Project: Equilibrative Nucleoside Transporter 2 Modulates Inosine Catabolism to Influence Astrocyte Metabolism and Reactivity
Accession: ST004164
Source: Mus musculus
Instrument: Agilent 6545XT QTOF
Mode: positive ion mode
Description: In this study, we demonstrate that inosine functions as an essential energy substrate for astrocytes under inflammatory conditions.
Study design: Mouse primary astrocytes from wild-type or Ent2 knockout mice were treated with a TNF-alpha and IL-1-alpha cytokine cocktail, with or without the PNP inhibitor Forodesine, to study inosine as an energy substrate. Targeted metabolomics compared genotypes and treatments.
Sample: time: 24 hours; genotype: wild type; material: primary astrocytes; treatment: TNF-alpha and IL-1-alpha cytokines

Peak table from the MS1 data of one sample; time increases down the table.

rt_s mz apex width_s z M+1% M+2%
712 244.932 3.7e2 43 - - -
713 619.181 4.6e2 92 - - -
713 166.086 3.1e2 14 - - -
713 170.117 3.0e2 4 - - -
714 123.117 3.5e2 11 - - -
714 124.086 3.2e2 13 - - -
715 102.128 4.8e2 11 - - -
715 169.133 3.6e2 15 - - -
715 136.062 3.2e2 7 - - -
715 152.107 2.4e2 4 - - -
716 155.107 3.3e2 3 - - -
716 758.219 7.1e2 21 1 71 -
717 95.060 3.3e2 4 - - -
717 195.123 4.5e2 23 - - -
718 760.218 4.4e2 17 - - -
719 112.095 3.7e2 5 - - -
719 114.092 3.5e2 8 - - -
719 234.917 2.6e2 4 - - -
720 108.080 3.3e2 13 - - -
720 393.287 2.9e2 4 - - -
721 155.070 5.3e2 115 - - -
721 157.169 4.6e2 27 - - -
721 109.065 4.0e2 4 - - -
721 136.062 3.7e2 4 - - -
722 55.054 3.6e2 11 - - -
722 181.124 3.5e2 9 - - -
723 112.076 4.2e2 37 - - -
723 322.910 3.2e2 8 - - -
724 110.096 3.8e2 5 - - -
724 250.891 3.0e2 4 - - -
724 203.222 2.7e2 5 - - -
725 125.096 3.3e2 5 - - -
725 152.070 3.7e2 7 - - -
725 94.065 3.4e2 3 - - -
725 98.975 3.3e2 6 - - -
725 152.107 3.0e2 10 - - -
728 84.045 4.0e2 18 - - -
728 95.060 3.4e2 9 - - -
729 115.076 5.5e2 135 - - -
729 112.095 3.8e2 9 - - -
729 117.110 3.0e2 10 - - -
729 100.076 3.9e2 6 - - -
729 170.118 3.6e2 13 - - -
730 136.062 3.1e2 4 - - -
730 108.080 2.9e2 3 - - -
730 124.077 6.6e2 16 - - -
731 250.987 6.1e2 102 - - -
731 114.091 3.4e2 8 - - -
731 181.124 3.3e2 5 - - -
733 125.096 3.5e2 11 - - -
734 102.091 2.7e2 4 - - -
735 111.044 3.8e2 33 - - -
735 111.055 3.2e2 7 - - -
735 98.975 3.1e2 10 - - -
736 109.064 4.3e2 5 - - -
736 100.077 3.8e2 7 - - -
736 123.055 3.1e2 7 - - -
736 203.222 2.7e2 4 - - -
737 138.128 3.7e2 4 - - -
738 55.054 3.7e2 9 - - -
738 107.086 5.4e2 125 - - -
739 135.080 3.3e2 5 - - -
739 108.080 3.2e2 6 - - -
739 114.092 3.0e2 9 - - -
740 193.122 3.5e2 9 - - -
740 165.091 3.1e2 4 - - -
741 180.102 4.8e2 9 - - -
741 253.141 3.2e2 4 - - -
741 85.065 4.7e2 43 - - -
742 83.050 4.0e2 8 - - -
742 149.096 2.8e2 6 - - -
742 438.100 3.3e2 4 - - -
743 124.076 8.3e2 28 - - -
743 89.059 2.5e2 2 - - -
743 181.123 3.1e2 6 - - -
743 400.349 2.7e2 4 - - -
744 109.065 5.3e2 12 - - -
745 153.091 6.5e2 80 - - -
745 94.065 3.7e2 14 - - -
746 203.222 3.2e2 5 - - -
747 98.975 2.9e2 4 - - -
747 239.127 2.8e2 10 - - -
747 157.169 2.6e2 3 - - -
747 121.101 8.0e2 45 - - -
748 95.086 8.2e2 142 - - -
748 139.051 7.9e2 131 - - -
748 112.095 4.0e2 9 - - -
748 429.239 2.6e2 6 - - -
749 91.054 6.4e2 39 - - -
749 169.133 3.5e2 18 - - -
749 251.125 2.4e2 3 - - -
749 109.101 6.4e2 104 - - -
749 105.954 4.8e2 140 - - -
750 118.122 3.8e2 33 - - -
750 228.195 3.4e2 5 - - -
750 108.080 2.9e2 2 - - -
751 127.112 2.7e2 3 - - -
752 391.284 5.0e2 176 - - -
752 253.142 2.9e2 4 - - -
752 101.060 5.4e2 142 - - -
